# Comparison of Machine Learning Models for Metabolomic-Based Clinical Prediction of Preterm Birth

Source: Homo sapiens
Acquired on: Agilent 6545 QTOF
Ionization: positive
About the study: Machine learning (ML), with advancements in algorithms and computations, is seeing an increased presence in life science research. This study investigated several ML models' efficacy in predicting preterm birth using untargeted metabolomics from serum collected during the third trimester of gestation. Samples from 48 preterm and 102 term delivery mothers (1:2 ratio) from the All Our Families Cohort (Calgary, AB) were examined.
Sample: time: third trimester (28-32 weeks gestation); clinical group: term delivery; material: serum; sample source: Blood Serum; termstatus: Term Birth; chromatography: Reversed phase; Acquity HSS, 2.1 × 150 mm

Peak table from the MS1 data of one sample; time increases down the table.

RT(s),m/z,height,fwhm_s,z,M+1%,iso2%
379,303.119,3.1e3,4,1,15,-
379,227.127,1.3e3,5,-,-,-
379,105.033,8.4e2,3,-,-,-
380,242.175,2.3e3,3,1,13,-
380,639.391,2.7e3,9,1,26,-
380,223.093,2.4e3,4,-,-,-
380,353.202,1.2e3,10,-,-,-
380,285.166,9.0e2,4,-,-,-
380,179.104,6.2e2,12,-,-,-
381,341.156,3.3e3,3,1,14,-
381,247.094,8.3e2,4,-,-,-
381,323.145,8.3e2,17,-,-,-
381,139.111,6.9e2,3,-,-,-
381,499.249,1.9e3,4,1,25,-
381,326.981,9.2e2,3,-,-,-
382,683.416,1.5e3,8,1,34,-
382,363.215,1.3e3,4,1,35,-
382,565.317,7.4e2,9,-,-,-
382,399.176,3.8e3,3,1,21,-
383,208.075,5.1e3,3,2,23,-
383,209.115,3.5e3,5,1,12,-
383,461.146,7.2e2,3,-,-,-
383,484.153,6.8e2,4,-,-,-
383,212.164,9.4e2,4,-,-,-
383,252.157,4.8e3,3,1,14,-
383,609.343,7.4e2,8,-,-,-
384,235.094,4.4e3,4,1,13,-
384,279.156,2.5e3,12,1,20,-
384,299.145,7.6e2,5,-,-,-
384,230.174,7.6e2,3,-,-,-
384,222.146,3.4e3,8,1,12,-
385,375.216,1.6e3,8,-,-,-
385,727.442,8.6e2,7,-,-,-
386,155.037,9.5e2,3,-,-,-
386,257.034,6.5e2,4,-,-,-
386,252.123,2.5e3,3,-,-,-
386,285.130,2.1e3,3,-,-,-
386,202.082,9.8e2,4,-,-,-
386,229.039,6.6e2,4,-,-,-
386,196.064,6.5e2,5,-,-,-
387,134.096,4.4e3,3,1,10,-
387,389.249,3.5e3,7,1,17,-
387,122.096,1.9e3,4,-,-,-
387,121.088,6.2e2,3,-,-,-
387,397.229,1.5e3,8,2,39,-
387,342.106,1.0e3,3,-,-,-
387,243.156,3.1e3,3,1,12,-
388,329.156,6.4e2,7,-,-,-
388,195.099,9.6e2,6,-,-,-
388,495.218,7.4e2,3,-,-,-
388,250.141,6.3e2,5,-,-,-
388,309.130,3.9e3,4,1,16,-
389,341.192,1.3e3,4,-,-,-
389,265.104,8.4e2,13,-,-,-
389,192.107,7.8e2,13,-,-,-
389,268.223,6.5e2,4,-,-,-
389,246.242,3.7e3,3,1,15,-
389,101.950,1.3e3,59,-,-,-
389,277.140,2.1e3,35,-,-,-
389,433.275,1.7e3,8,-,-,-
390,340.208,3.3e3,3,-,-,-
390,419.242,1.1e3,8,2,50,-
390,241.104,6.4e2,4,-,-,-
391,339.176,1.4e3,5,-,-,-
391,314.231,9.0e2,4,-,-,-
391,244.263,9.0e2,3,-,-,-
391,214.143,1.0e3,4,-,-,-
391,216.195,6.8e2,3,-,-,-
392,477.301,2.8e3,8,1,22,-
392,219.174,1.1e3,4,-,-,-
393,441.255,9.4e2,7,-,-,-
394,178.099,1.8e3,4,1,15,-
394,522.331,7.9e2,10,-,-,-
394,219.097,7.7e2,6,-,-,-
395,235.093,1.4e3,4,-,-,-
395,205.122,1.3e3,3,-,-,-
395,237.145,3.7e3,6,1,17,-
395,216.099,1.6e3,4,-,-,-
395,463.268,7.0e2,9,-,-,-
395,521.327,3.5e3,9,-,-,-
395,253.141,2.4e3,6,1,19,-
395,122.096,2.4e3,4,-,-,-
396,263.124,2.1e3,7,-,-,-
396,234.118,8.1e2,6,-,-,-
396,267.119,3.2e3,5,1,13,-
396,260.221,8.3e2,4,-,-,-
396,370.257,7.5e2,3,-,-,-
397,206.118,6.5e2,3,-,-,-
397,243.159,2.4e3,3,1,13,-
397,311.109,8.7e2,3,-,-,-
397,565.354,4.1e3,8,-,-,-
397,261.169,2.5e3,3,1,15,-
397,171.138,1.0e3,4,-,-,-
398,170.575,1.3e3,3,2,28,-
398,285.165,1.2e3,11,-,-,-
398,331.208,2.0e3,6,-,-,-
398,287.182,9.8e2,4,-,-,-
398,305.133,1.9e3,5,-,-,-
399,214.143,1.1e3,4,-,-,-
399,352.171,2.6e3,3,-,-,-
399,566.357,9.3e2,10,-,-,-
399,285.130,1.5e3,4,-,-,-
400,269.114,8.9e2,3,-,-,-
401,241.177,1.3e3,4,-,-,-
401,609.380,3.7e3,9,1,26,-
401,311.145,9.9e2,7,-,-,-
402,247.130,7.8e2,16,-,-,-
402,313.161,1.8e3,6,-,-,-
402,331.150,1.7e3,4,1,20,-
403,653.406,3.2e3,8,1,25,-
403,119.085,4.8e3,3,1,8,-
403,123.080,1.6e3,15,-,-,-
403,183.101,1.9e3,15,-,-,-
404,375.233,2.0e3,6,1,20,-
404,271.114,1.3e3,5,-,-,-
405,697.432,1.8e3,8,1,29,-
405,263.161,8.6e2,5,-,-,-
405,360.210,1.6e3,10,2,37,-
405,208.133,1.3e3,4,-,-,-
405,301.161,8.9e2,7,-,-,-
405,238.142,7.3e2,3,-,-,-
406,269.171,1.6e3,4,-,-,-
406,406.218,1.8e3,9,-,-,-
406,741.458,9.4e2,9,1,41,-
406,382.725,7.3e2,9,-,-,-
407,297.130,3.8e3,4,1,14,-
407,261.109,3.1e3,4,1,12,-
407,237.145,2.7e3,5,1,19,-
407,382.224,2.3e3,8,-,-,-
407,404.237,2.1e3,9,-,-,-
407,227.126,8.5e2,5,-,-,-
408,237.109,4.2e3,8,1,12,-
408,334.236,1.3e3,3,-,-,-
408,419.259,1.2e3,5,-,-,-
408,158.154,6.7e2,5,-,-,-
408,112.059,8.8e2,4,-,-,-
408,244.262,6.9e2,4,-,-,-
409,329.191,8.3e2,8,-,-,-
409,399.197,1.1e3,3,-,-,-
409,267.119,4.2e3,4,1,14,-
409,249.146,1.9e3,5,1,16,-
410,426.250,2.1e3,9,2,39,-
410,277.104,1.4e3,4,-,-,-
410,231.098,1.3e3,4,-,-,-
410,217.080,1.3e3,4,-,-,-
410,339.176,1.0e3,5,-,-,-
410,323.182,1.0e3,10,-,-,-
410,345.187,6.7e2,5,-,-,-
410,126.549,1.4e3,4,-,-,-
410,234.110,9.2e2,4,-,-,-
410,155.106,9.1e2,5,-,-,-
410,213.111,8.8e2,5,-,-,-
410,404.738,8.4e2,9,2,30,-
410,177.089,6.7e2,4,-,-,-
410,229.142,6.6e2,4,-,-,-
410,425.212,6.6e2,4,-,-,-
410,212.127,6.5e2,4,-,-,-
411,292.189,1.8e3,5,1,24,-
411,211.596,1.1e3,5,-,-,-
411,247.153,7.3e2,4,-,-,-
411,370.257,1.0e3,4,-,-,-
411,271.189,6.9e2,4,-,-,-
412,448.263,1.7e3,8,2,47,-
412,219.174,1.3e3,4,-,-,-
413,269.170,9.7e2,4,-,-,-
414,369.141,1.7e3,4,1,19,-
414,470.276,1.2e3,9,2,53,-
414,389.213,1.1e3,7,-,-,-
414,264.157,2.1e3,4,-,-,-
414,492.289,1.1e3,8,2,38,-
414,263.161,1.7e3,5,-,-,-
414,337.124,1.4e3,4,-,-,-
414,473.234,7.5e2,4,-,-,-
415,325.161,9.2e2,9,-,-,-
415,295.070,6.9e2,3,-,-,-
415,301.197,1.5e3,7,-,-,-
415,323.146,8.1e2,11,-,-,-
415,262.141,6.5e2,4,-,-,-
415,255.160,6.2e2,7,-,-,-
415,167.065,8.1e2,4,-,-,-
415,202.120,7.9e2,3,-,-,-
415,162.067,6.9e2,4,-,-,-
416,125.096,3.7e3,3,1,8,-
416,195.138,2.5e3,6,1,17,-
416,230.174,1.3e3,6,-,-,-
416,267.156,1.1e3,4,-,-,-
416,355.171,8.7e2,5,-,-,-
416,459.164,6.2e2,2,-,-,-
416,443.194,5.0e3,3,1,19,-
416,157.123,3.5e3,4,-,-,-
416,132.549,3.1e3,4,-,-,-
416,282.100,2.1e3,4,-,-,-
416,153.091,1.7e3,4,-,-,-
416,142.056,1.6e3,4,-,-,-
416,271.151,1.5e3,3,-,-,-
416,302.044,1.5e3,4,-,-,-
416,287.080,1.4e3,4,-,-,-
416,112.036,1.4e3,4,-,-,-
416,471.192,1.1e3,3,-,-,-
416,298.073,1.1e3,3,-,-,-
416,465.175,9.9e2,3,-,-,-
416,458.158,7.8e2,3,-,-,-
416,310.086,6.3e2,3,-,-,-
416,203.127,2.2e3,4,-,-,-
416,135.080,1.6e3,4,-,-,-
416,107.086,1.4e3,4,-,-,-
416,490.273,1.0e3,2,-,-,-
416,288.153,1.0e3,3,-,-,-
416,326.051,7.1e2,6,-,-,-
416,91.054,6.9e2,4,-,-,-
416,137.096,6.5e2,8,-,-,-
417,209.117,2.1e3,4,-,-,-
417,198.185,1.3e3,3,-,-,-
417,180.174,6.8e2,2,-,-,-
417,223.094,2.6e3,4,1,15,-
417,291.119,9.6e2,8,-,-,-
417,433.239,7.3e2,9,-,-,-
417,241.119,4.4e3,4,1,13,-
417,251.161,2.0e3,13,-,-,-
417,439.192,1.0e3,4,-,-,-
418,213.146,4.8e3,4,1,9,-
418,291.155,1.4e3,5,-,-,-
418,514.302,7.8e2,9,-,-,-
418,423.197,2.4e3,4,1,22,-
418,163.039,3.8e3,4,-,-,-
418,279.038,1.8e3,4,-,-,-
418,158.153,1.1e3,3,-,-,-
418,137.522,8.2e2,4,-,-,-
419,217.047,2.7e3,4,1,12,-
419,355.208,1.4e3,4,-,-,-
419,283.114,6.4e2,5,-,-,-
419,252.160,6.8e2,5,-,-,-
420,263.133,1.5e3,2,-,-,-
420,186.956,7.8e2,76,-,-,-
420,265.104,2.5e3,4,1,15,-
420,169.086,1.8e3,10,-,-,-
420,337.160,1.5e3,5,-,-,-
420,273.109,6.7e2,5,-,-,-
422,295.114,2.1e3,4,-,-,-
422,209.151,7.8e2,4,-,-,-
422,167.106,6.5e2,8,-,-,-
422,139.111,6.5e2,12,-,-,-
423,186.148,4.9e3,3,1,10,-
423,193.120,4.3e3,7,-,-,-
423,121.101,8.1e2,7,-,-,-
423,123.117,6.9e2,6,-,-,-
423,173.165,8.5e2,4,-,-,-
423,483.254,1.1e3,4,-,-,-
423,337.197,9.0e2,5,-,-,-
424,233.114,4.7e3,5,1,12,-
424,119.085,7.8e2,4,-,-,-
424,236.161,2.3e3,8,-,-,-
424,265.140,1.7e3,14,-,-,-
424,381.187,1.4e3,6,-,-,-
424,447.291,1.1e3,7,-,-,-
425,535.343,1.2e3,9,1,32,-
425,292.189,6.9e2,4,-,-,-
425,292.152,2.4e3,4,-,-,-
425,189.022,8.4e2,3,-,-,-
425,491.317,7.7e2,7,-,-,-
425,221.114,2.2e3,5,-,-,-
425,421.182,1.8e3,4,1,16,-
425,223.130,1.2e3,6,-,-,-
425,107.967,8.2e2,13,-,-,-
425,230.048,7.6e2,3,-,-,-
426,291.119,2.3e3,4,1,13,-
426,579.369,1.8e3,9,1,32,-
426,133.065,7.7e2,4,-,-,-
426,235.027,6.4e2,3,-,-,-
426,253.104,3.0e3,4,-,-,-
427,285.130,1.3e3,5,-,-,-
427,211.094,7.0e2,5,-,-,-
427,315.177,2.2e3,4,-,-,-
427,623.395,2.1e3,10,1,32,-
427,667.422,2.5e3,9,1,29,-
427,171.138,1.1e3,4,-,-,-
427,142.976,9.1e2,14,-,-,-
428,367.218,1.7e3,9,-,-,-
428,711.448,1.6e3,10,-,-,-
428,153.127,1.6e3,3,-,-,-
428,407.202,8.7e2,6,-,-,-
428,128.951,1.5e3,78,-,-,-
428,327.176,9.1e2,5,-,-,-
429,269.135,1.2e3,6,-,-,-
429,309.130,2.4e3,4,1,14,-
429,411.244,2.3e3,10,2,43,-
429,142.041,6.5e2,4,-,-,-
430,163.075,2.3e3,9,-,-,-
430,145.065,1.1e3,3,-,-,-
430,205.120,8.5e2,4,-,-,-
430,295.070,7.1e2,5,-,-,-
430,389.232,2.2e3,7,2,45,-
430,209.115,1.9e3,4,-,-,-
430,755.473,1.1e3,9,1,43,-
430,455.773,1.1e3,8,-,-,-
430,286.957,9.4e2,4,-,-,-
430,537.301,8.9e2,3,1,33,-
430,107.085,7.0e2,4,-,-,-
431,433.258,2.4e3,8,-,-,-
431,329.102,1.5e3,4,-,-,-
431,185.569,8.4e2,5,-,-,-
431,203.093,7.8e2,4,-,-,-
431,799.500,7.0e2,9,1,45,-
431,359.136,2.9e3,4,1,15,-
431,455.271,2.0e3,9,-,-,-
431,376.126,1.2e3,4,-,-,-
431,221.153,1.1e3,3,-,-,-
431,284.960,1.0e3,4,-,-,-
431,602.273,9.4e2,3,-,-,-
431,398.108,8.1e2,6,-,-,-
431,404.125,6.6e2,5,-,-,-
431,331.104,6.4e2,4,-,-,-
431,227.059,3.9e3,4,1,10,-
431,239.164,2.7e3,3,-,-,-
431,382.143,2.7e3,4,1,16,-
431,320.182,2.6e3,3,-,-,-
431,171.101,2.2e3,4,-,-,-
431,158.153,1.9e3,4,-,-,-
431,125.096,1.7e3,4,-,-,-
431,328.095,1.7e3,4,-,-,-
431,615.307,1.5e3,3,1,30,-
431,609.290,1.4e3,3,1,30,-
431,292.211,1.1e3,4,-,-,-
431,603.279,9.3e2,3,-,-,-
431,169.594,8.8e2,4,2,37,-
431,889.484,8.4e2,2,-,-,-
432,301.197,2.1e3,6,-,-,-
432,433.759,1.1e3,10,-,-,-
432,369.122,8.4e2,4,-,-,-
432,373.218,1.1e3,6,-,-,-
433,626.351,2.3e3,4,1,32,-
433,477.284,1.9e3,8,2,45,-
433,535.286,6.8e2,5,-,-,-
433,499.296,1.5e3,10,2,50,-
433,421.181,1.2e3,4,-,-,-
433,252.635,7.0e2,3,-,-,-
434,466.314,2.0e3,3,1,27,-
434,648.333,1.7e3,5,1,33,-
434,488.298,1.6e3,4,1,29,-
434,181.085,1.5e3,4,-,-,-
434,321.166,1.4e3,11,-,-,-
434,521.311,1.1e3,10,2,60,-
434,223.096,1.5e3,3,-,-,-
435,313.160,1.1e3,4,-,-,-
435,565.336,6.9e2,9,2,57,-
435,266.145,4.7e3,4,2,25,-
435,339.176,2.9e3,4,1,12,-
435,391.208,1.2e3,5,1,25,-
435,309.166,3.5e3,4,1,15,-
435,375.219,1.3e3,3,2,35,-
435,531.282,1.0e3,3,1,29,-
435,543.323,9.1e2,10,-,-,-
435,217.119,6.9e2,5,-,-,-
436,127.112,3.4e3,4,1,10,-
436,172.028,1.6e3,5,-,-,-
436,313.096,1.5e3,5,1,21,-
436,170.083,1.4e3,4,-,-,-
436,57.070,1.1e3,5,-,-,-
436,230.143,1.0e3,4,-,-,-
436,490.220,9.1e2,3,1,27,-
436,411.197,7.5e2,6,-,-,-
436,241.141,4.3e3,4,1,13,-
436,131.001,3.9e3,5,-,-,-
436,320.101,3.5e3,4,1,15,-
436,345.223,2.1e3,8,-,-,-
436,521.261,1.6e3,3,-,-,-
436,538.251,7.6e2,3,-,-,-
436,190.001,6.6e2,4,-,-,-
436,246.118,6.4e2,3,-,-,-
436,188.000,1.3e3,5,-,-,-
436,109.101,8.9e2,5,-,-,-
436,175.080,8.6e2,5,-,-,-
436,342.151,6.5e2,3,-,-,-
437,150.072,1.3e3,5,-,-,-
437,327.140,1.1e3,6,-,-,-
437,255.114,1.6e3,4,-,-,-
437,386.252,2.1e3,3,1,21,-
438,499.249,4.5e3,4,1,23,-
438,219.173,1.2e3,3,-,-,-
438,265.176,4.5e3,7,-,-,-
438,389.249,4.0e3,10,-,-,-
438,295.070,1.2e3,4,-,-,-
439,433.275,2.9e3,10,1,20,-
439,247.130,2.1e3,5,1,16,-
439,410.288,9.2e2,3,1,36,-
439,219.098,7.3e2,5,-,-,-
440,266.179,6.6e2,9,-,-,-
441,91.505,9.8e2,13,-,-,-
441,237.153,8.6e2,4,-,-,-
441,346.224,6.4e2,4,-,-,-
441,255.156,2.9e3,3,1,16,-
441,193.120,2.2e3,4,-,-,-
441,477.300,1.8e3,11,1,22,-
441,329.194,1.5e3,4,-,-,-
441,156.578,8.9e2,4,-,-,-
441,239.127,2.6e3,4,-,-,-
441,163.075,2.3e3,4,-,-,-
441,337.198,1.0e3,5,-,-,-
441,259.129,9.5e2,4,-,-,-
441,210.058,8.2e2,3,-,-,-
